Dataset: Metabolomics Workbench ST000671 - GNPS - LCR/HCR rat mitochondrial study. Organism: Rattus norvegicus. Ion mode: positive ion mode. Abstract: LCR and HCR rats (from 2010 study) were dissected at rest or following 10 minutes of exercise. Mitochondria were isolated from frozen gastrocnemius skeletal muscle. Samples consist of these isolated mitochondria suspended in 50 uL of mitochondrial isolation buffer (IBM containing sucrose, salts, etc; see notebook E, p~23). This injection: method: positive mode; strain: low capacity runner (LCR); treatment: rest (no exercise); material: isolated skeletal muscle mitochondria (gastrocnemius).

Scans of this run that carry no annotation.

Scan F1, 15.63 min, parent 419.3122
71.088 69
88.113 229
89.115 128
149.023 315
232.973 83
275.162 225
314.974 433
340.937 401
358.954 976
419.310 1000

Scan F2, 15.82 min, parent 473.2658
413.268 490
473.265 1000

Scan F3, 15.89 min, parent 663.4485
495.267 232
551.329 137
562.403 20
576.397 20
576.421 80
607.389 278
663.447 1000

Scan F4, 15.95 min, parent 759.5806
184.073 130
185.075 11
759.573 1000

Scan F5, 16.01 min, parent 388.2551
88.114 86
220.971 45
327.891 166
371.216 353
371.237 176
371.314 1000

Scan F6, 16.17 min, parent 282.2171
84.081 62
88.112 42
101.949 204
102.968 68
162.007 1000
180.980 166
219.129 100
222.059 67

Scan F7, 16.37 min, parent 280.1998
71.950 44
80.952 63
84.081 48
88.115 98
98.976 1000
99.980 149
149.022 117
150.022 171
150.035 43
158.994 375
159.034 540
159.905 210
159.912 66
159.998 520
160.036 829
160.987 133
169.094 68
196.105 73
201.044 236
201.928 99
202.047 385
219.051 129
219.096 104
219.869 52
219.966 311
220.059 454
220.095 169
221.135 234
222.077 78
238.158 135
252.158 56
280.202 190

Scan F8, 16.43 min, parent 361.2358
98.973 48
127.035 23
128.950 31
163.081 66
164.080 40
187.081 28
222.899 21
223.933 21
240.991 448
241.036 43
256.965 22
256.999 121
278.150 46
278.954 230
298.913 36
300.883 83
300.923 48
300.970 119
301.014 24
301.030 36
301.051 107
301.069 36
301.219 60
342.921 115
343.908 38
344.156 26
361.236 1000

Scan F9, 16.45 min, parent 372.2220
59.064 61
73.030 67
88.114 99
89.060 25
89.064 37
107.974 41
128.954 75
133.086 114
177.111 35
223.979 108
251.982 62
267.983 86
295.145 68
311.936 23
311.956 23
327.203 166
337.189 48
355.097 235
355.112 458
355.194 569
355.271 74
372.220 1000

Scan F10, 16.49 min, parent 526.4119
88.113 16
100.112 22
526.413 1000

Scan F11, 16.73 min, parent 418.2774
88.113 1000
357.960 195
418.275 422

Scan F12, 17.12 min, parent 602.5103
88.113 319
212.117 99
416.256 55
602.509 1000
